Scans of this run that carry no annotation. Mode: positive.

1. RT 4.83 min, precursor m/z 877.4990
877.4937 (100), 877.6370 (4), 877.7062 (4)

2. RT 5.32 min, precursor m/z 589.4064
174.1139 (1), 176.1294 (2), 203.1526 (2), 248.1505 (2), 250.1668 (4), 263.1744 (20), 276.1829 (2), 279.2057 (3), 321.2160 (5), 337.2115 (16), 351.2258 (2), 352.2344 (42), 353.2433 (3), 355.2578 (13), 379.2575 (2), 395.2531 (9), 410.2760 (20), 413.2993 (9), 455.3098 (12), 487.3379 (2), 513.3512 (17), 589.4033 (100)

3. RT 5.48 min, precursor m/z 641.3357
641.3318 (100)

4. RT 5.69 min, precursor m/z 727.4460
389.2653 (1), 727.4416 (100)

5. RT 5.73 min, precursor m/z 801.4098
801.4028 (100)

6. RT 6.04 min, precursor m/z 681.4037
52.0306 (1), 60.9779 (1), 67.0134 (1), 113.8710 (1), 143.1800 (1), 182.8912 (1), 219.0674 (2), 238.8469 (1), 241.7246 (1), 275.8905 (2), 279.0506 (1), 279.2091 (1), 343.7793 (1), 356.1050 (1), 356.1394 (1), 368.7920 (1), 445.3207 (1), 481.4117 (1), 531.6683 (2), 549.1343 (1), 551.4162 (1), 681.3994 (100)

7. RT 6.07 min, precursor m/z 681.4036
681.3997 (100)

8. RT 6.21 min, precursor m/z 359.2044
99.0437 (1), 359.2033 (100)

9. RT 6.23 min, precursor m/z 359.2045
99.0437 (1), 359.2035 (100)

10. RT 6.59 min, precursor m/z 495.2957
60.0100 (29), 109.1006 (39), 111.1008 (32), 115.0754 (30), 156.0756 (93), 183.1010 (31), 315.1273 (30), 339.1899 (30), 370.1815 (57), 375.9191 (29), 403.2429 (31), 463.2774 (29), 477.2539 (100), 479.9914 (56), 492.3120 (32)

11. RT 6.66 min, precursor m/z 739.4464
739.4419 (100), 739.5552 (4), 739.6053 (3)

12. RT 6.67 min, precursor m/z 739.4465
739.4415 (100), 739.5546 (4)

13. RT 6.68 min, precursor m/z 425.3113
55.9787 (31), 63.0770 (29), 68.9295 (27), 69.0335 (32), 84.0809 (67), 115.0754 (97), 117.0909 (74), 125.8752 (31), 163.9788 (29), 169.1647 (28), 196.0160 (29), 253.1786 (30), 271.1827 (34), 278.2139 (41), 294.0989 (30), 322.2242 (36), 393.1383 (37), 393.2376 (51), 407.2157 (69), 407.3446 (100)

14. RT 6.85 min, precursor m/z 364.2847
253.1295 (100)

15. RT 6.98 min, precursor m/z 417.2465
174.1123 (100)

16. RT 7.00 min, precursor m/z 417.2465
417.2065 (46), 417.2506 (100)

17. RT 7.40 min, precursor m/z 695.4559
695.4532 (100)

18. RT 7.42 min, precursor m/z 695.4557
695.4535 (100)

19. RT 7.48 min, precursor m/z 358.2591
357.0698 (25), 358.0673 (100), 358.1261 (35), 358.2373 (30), 358.2702 (18)

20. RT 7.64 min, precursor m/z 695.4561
695.4540 (100)

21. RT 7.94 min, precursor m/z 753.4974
753.4938 (100), 753.6139 (3), 753.6624 (3)

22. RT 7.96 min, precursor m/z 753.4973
753.4938 (100), 753.6624 (3)

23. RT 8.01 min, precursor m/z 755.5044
753.4940 (81), 755.4999 (100)

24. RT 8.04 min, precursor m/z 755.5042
753.4942 (86), 755.4999 (100)

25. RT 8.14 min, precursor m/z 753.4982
753.4950 (100), 753.6130 (4), 753.6638 (4)

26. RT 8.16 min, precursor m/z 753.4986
753.4953 (100)

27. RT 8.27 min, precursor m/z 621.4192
621.4166 (100)

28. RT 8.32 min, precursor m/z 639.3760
166.0860 (11), 208.0962 (29), 291.1695 (100), 301.1522 (8), 305.1863 (5), 307.2001 (3), 319.1643 (4), 333.1801 (21), 351.1884 (5), 639.3845 (29)

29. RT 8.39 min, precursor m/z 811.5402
811.5365 (100), 811.6666 (4), 811.7244 (3)

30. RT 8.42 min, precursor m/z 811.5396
811.5360 (100), 811.6654 (3), 811.7239 (3)

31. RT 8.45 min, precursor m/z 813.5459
811.5359 (100), 811.6665 (4), 811.7238 (3), 813.5416 (73)

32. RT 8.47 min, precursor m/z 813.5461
811.5367 (100), 811.6666 (4), 811.7250 (4), 813.5425 (84)

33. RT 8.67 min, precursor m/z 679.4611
679.4589 (100)

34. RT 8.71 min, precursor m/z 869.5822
869.5781 (100), 869.7219 (3)

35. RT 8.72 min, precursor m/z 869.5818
869.5773 (100), 869.7227 (3), 869.7856 (3)

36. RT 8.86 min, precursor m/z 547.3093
115.0749 (2), 547.3063 (100)

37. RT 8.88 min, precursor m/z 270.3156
243.1738 (2), 270.3149 (100)

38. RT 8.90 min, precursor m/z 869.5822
869.5767 (100), 869.7212 (3), 869.7845 (3)

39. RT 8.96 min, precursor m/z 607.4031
607.4005 (100)

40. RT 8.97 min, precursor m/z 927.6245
927.6189 (100), 927.7764 (4), 927.8500 (3)

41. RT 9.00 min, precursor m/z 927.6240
927.6199 (100), 927.7767 (5), 927.8513 (4)

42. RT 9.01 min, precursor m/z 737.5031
65.0405 (1), 737.4992 (100)

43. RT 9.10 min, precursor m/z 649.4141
649.4114 (100)

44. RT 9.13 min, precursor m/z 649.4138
649.4116 (100)

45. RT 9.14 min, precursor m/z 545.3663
503.3185 (1), 545.3647 (100)

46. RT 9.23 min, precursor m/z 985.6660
985.6610 (100), 985.8339 (3), 985.9148 (3)

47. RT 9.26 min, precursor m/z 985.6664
985.6608 (100), 985.9146 (3)

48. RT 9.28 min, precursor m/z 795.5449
795.5419 (100), 795.7244 (3)

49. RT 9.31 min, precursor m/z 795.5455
795.5422 (100), 795.6713 (3), 795.7249 (3)

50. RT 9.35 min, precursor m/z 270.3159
270.0461 (19), 270.0912 (2), 270.2432 (8), 270.3148 (100)

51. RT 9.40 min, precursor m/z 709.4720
707.4526 (17), 709.4666 (100)

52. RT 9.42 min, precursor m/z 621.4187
620.3679 (29), 621.4207 (100)

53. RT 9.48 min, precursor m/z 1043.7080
1043.7019 (100), 1043.8898 (5), 1043.9792 (4)

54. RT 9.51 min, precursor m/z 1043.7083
349.2723 (1), 1043.7017 (100)

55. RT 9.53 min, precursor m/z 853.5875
853.5829 (100), 853.7236 (3), 853.7873 (3)

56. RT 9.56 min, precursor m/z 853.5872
853.5820 (100), 853.7199 (5), 853.7865 (4)

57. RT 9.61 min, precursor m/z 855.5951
853.5828 (100), 855.5858 (75)

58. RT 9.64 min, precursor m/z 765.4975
765.4938 (100)

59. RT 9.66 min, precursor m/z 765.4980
638.3295 (5), 765.4933 (100)

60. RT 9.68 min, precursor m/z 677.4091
677.4063 (100)

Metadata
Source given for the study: environmental samples
Acquired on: LTQ Orbitrap Elite
Run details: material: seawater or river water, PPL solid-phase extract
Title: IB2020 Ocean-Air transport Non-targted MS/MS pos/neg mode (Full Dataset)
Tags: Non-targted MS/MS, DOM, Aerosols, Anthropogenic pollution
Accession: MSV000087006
